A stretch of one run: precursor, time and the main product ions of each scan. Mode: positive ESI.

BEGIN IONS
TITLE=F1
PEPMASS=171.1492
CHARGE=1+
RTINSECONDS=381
55.0551 96
72.0452 556
83.0863 152
89.0716 615
94.0610 24
171.1493 999
END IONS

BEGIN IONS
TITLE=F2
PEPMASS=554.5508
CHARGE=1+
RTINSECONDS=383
57.0707 119
66.8983 13
70.0658 82
71.0862 20
88.0763 63
263.7468 18
270.2793 268
283.2637 31
298.3109 81
311.2948 178
392.9989 16
499.5563 15
539.5381 14
548.3973 15
554.5508 999
END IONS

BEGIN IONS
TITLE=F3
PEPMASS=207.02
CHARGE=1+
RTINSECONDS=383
55.0187 150
102.9568 44
115.9645 999
116.9722 293
129.9799 51
133.9748 448
143.0161 177
156.9909 98
165.9910 106
175.0424 21
184.0016 254
END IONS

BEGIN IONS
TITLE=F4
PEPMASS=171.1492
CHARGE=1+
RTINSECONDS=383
55.0551 87
69.0707 24
72.0452 533
83.0863 117
89.0716 527
92.0499 14
93.0578 27
94.0612 24
171.1492 999
END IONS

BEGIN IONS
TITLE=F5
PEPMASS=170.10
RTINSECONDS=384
65.0394 15
92.0501 124
93.0579 190
128.9510 18
146.9612 23
153.0699 6
170.0965 999
END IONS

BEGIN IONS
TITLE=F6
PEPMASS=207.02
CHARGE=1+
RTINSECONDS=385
55.0187 155
65.9989 27
66.0028 63
115.9644 999
116.9723 247
129.9799 47
133.9748 455
143.0166 144
156.9909 78
165.9911 105
184.0015 274
END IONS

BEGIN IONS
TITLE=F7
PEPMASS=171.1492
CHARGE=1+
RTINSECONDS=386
55.0551 87
69.0705 13
72.0452 527
83.0862 150
89.0716 550
92.0500 14
93.0582 15
94.0614 26
171.1493 999
END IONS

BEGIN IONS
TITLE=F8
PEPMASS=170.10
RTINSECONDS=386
65.0393 5
92.0502 139
93.0579 190
128.9509 15
146.9614 6
170.0966 999
END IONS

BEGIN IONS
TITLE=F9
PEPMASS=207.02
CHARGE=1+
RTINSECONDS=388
55.0188 122
74.9384 25
115.0218 22
115.9644 999
116.9723 270
129.9800 40
133.9748 453
143.0164 169
156.9906 70
165.9902 81
184.0017 270
END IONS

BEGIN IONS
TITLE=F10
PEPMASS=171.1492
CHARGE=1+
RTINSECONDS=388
55.0551 103
69.0706 14
72.0452 535
83.0863 122
89.0716 559
92.0501 12
93.0579 36
94.0609 23
171.1493 999
END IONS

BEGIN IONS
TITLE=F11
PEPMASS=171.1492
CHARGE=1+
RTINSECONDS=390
55.0552 107
69.0707 13
72.0452 513
83.0863 119
89.0716 567
92.0500 28
93.0530 11
93.0580 29
94.0611 27
171.1493 999
END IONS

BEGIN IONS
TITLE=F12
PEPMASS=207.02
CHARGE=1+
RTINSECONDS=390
55.0188 112
115.9645 999
116.9723 279
129.9799 25
133.9748 464
143.0162 177
156.9901 40
165.9905 95
184.0017 257
END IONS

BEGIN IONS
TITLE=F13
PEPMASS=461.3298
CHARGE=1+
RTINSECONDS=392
57.0708 283
58.0021 46
71.0863 242
73.0290 274
77.0063 106
83.0004 49
85.1020 74
87.0447 61
105.0011 318
119.0165 999
146.8842 45
191.0370 99
384.3131 55
443.3163 68
461.3286 906
END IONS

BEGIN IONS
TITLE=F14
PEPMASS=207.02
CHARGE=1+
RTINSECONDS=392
55.0187 151
65.9994 108
74.9382 28
84.9462 23
115.9645 999
116.9723 260
129.9794 26
133.9749 446
143.0164 178
156.9903 62
165.9911 95
184.0017 330
END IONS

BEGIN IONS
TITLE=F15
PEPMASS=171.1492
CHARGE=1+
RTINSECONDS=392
55.0551 88
72.0452 548
83.0863 126
89.0716 550
92.0501 12
93.0577 29
94.0612 26
171.1493 999
END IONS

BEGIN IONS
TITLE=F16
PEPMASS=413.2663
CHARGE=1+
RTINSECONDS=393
52.7018 29
66.2606 211
159.8127 29
245.4556 35
301.1409 132
413.2658 999
END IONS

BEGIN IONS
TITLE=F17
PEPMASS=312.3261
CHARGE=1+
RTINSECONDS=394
57.0708 999
63.9281 57
71.0863 995
85.1019 785
99.1171 62
141.8525 56
184.1087 54
271.2643 79
312.3263 619
END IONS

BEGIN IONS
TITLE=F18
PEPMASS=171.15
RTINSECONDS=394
55.0551 107
69.0706 26
72.0452 547
83.0863 133
89.0716 582
93.0580 29
94.0615 29
171.1493 999
END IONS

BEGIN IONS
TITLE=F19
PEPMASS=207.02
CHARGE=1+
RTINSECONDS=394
55.0188 197
115.0214 30
115.9645 999
116.9724 262
129.9796 31
133.9748 510
143.0167 178
156.9910 65
165.9911 97
184.0018 296
END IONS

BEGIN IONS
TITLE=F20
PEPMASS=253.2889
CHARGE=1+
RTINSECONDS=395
53.0030 22
57.0708 970
71.0863 999
85.1019 528
184.8900 32
END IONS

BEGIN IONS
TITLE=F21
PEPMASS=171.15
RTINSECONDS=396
55.0551 97
69.0706 15
72.0452 531
83.0862 156
89.0716 590
92.0498 12
93.0577 32
94.0612 25
171.1492 999
END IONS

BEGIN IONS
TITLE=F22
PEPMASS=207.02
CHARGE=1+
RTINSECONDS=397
55.0187 177
74.9384 25
115.0214 22
115.9645 999
116.9723 306
129.9796 28
133.9749 418
142.9751 36
143.0164 216
156.9909 80
165.9910 99
184.0016 312
END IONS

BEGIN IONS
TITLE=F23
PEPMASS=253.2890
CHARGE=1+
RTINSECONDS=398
57.0708 999
71.0863 798
85.1019 517
184.8893 51
END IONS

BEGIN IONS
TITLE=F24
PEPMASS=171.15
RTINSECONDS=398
55.0552 98
72.0452 551
83.0862 151
89.0716 559
92.0500 15
93.0530 13
93.0581 15
94.0610 27
171.1493 999
END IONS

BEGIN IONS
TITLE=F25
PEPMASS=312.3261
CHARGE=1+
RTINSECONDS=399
50.0357 61
57.0707 999
71.0863 848
85.1018 677
296.7566 65
312.3259 471
END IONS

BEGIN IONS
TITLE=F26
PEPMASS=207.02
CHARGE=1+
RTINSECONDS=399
55.0188 166
115.0223 27
115.9645 999
116.9723 325
129.9800 32
133.9750 506
138.9810 23
143.0164 264
156.9908 31
165.9914 112
184.0016 280
END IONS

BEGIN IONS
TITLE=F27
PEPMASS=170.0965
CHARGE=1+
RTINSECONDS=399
65.0392 13
92.0501 148
93.0579 228
128.9509 11
146.9611 8
153.0700 15
170.0966 999
END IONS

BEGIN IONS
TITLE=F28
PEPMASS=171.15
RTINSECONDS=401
55.0551 104
72.0452 545
83.0862 153
89.0716 600
92.0499 24
93.0531 30
93.0578 39
94.0612 49
171.1492 999
END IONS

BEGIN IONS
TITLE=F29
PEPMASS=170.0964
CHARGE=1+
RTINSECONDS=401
65.0394 11
92.0501 125
93.0579 191
128.9509 9
153.0700 14
170.0965 999
END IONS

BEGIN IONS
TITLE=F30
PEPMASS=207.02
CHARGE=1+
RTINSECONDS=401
55.0188 151
74.9383 28
115.0218 24
115.9645 999
116.9722 295
129.9800 63
133.9748 511
143.0164 215
156.9909 88
165.9913 101
175.0427 26
184.0014 290
END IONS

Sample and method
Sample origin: Epicoccum nigrum
Mass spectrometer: Q Exactive Plus
Preparation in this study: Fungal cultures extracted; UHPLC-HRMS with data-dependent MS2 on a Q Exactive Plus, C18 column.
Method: UHPLC-HRMS ddMS2 C18 Q Exactive Plus
Project: environmental fungi dataset 01
Repository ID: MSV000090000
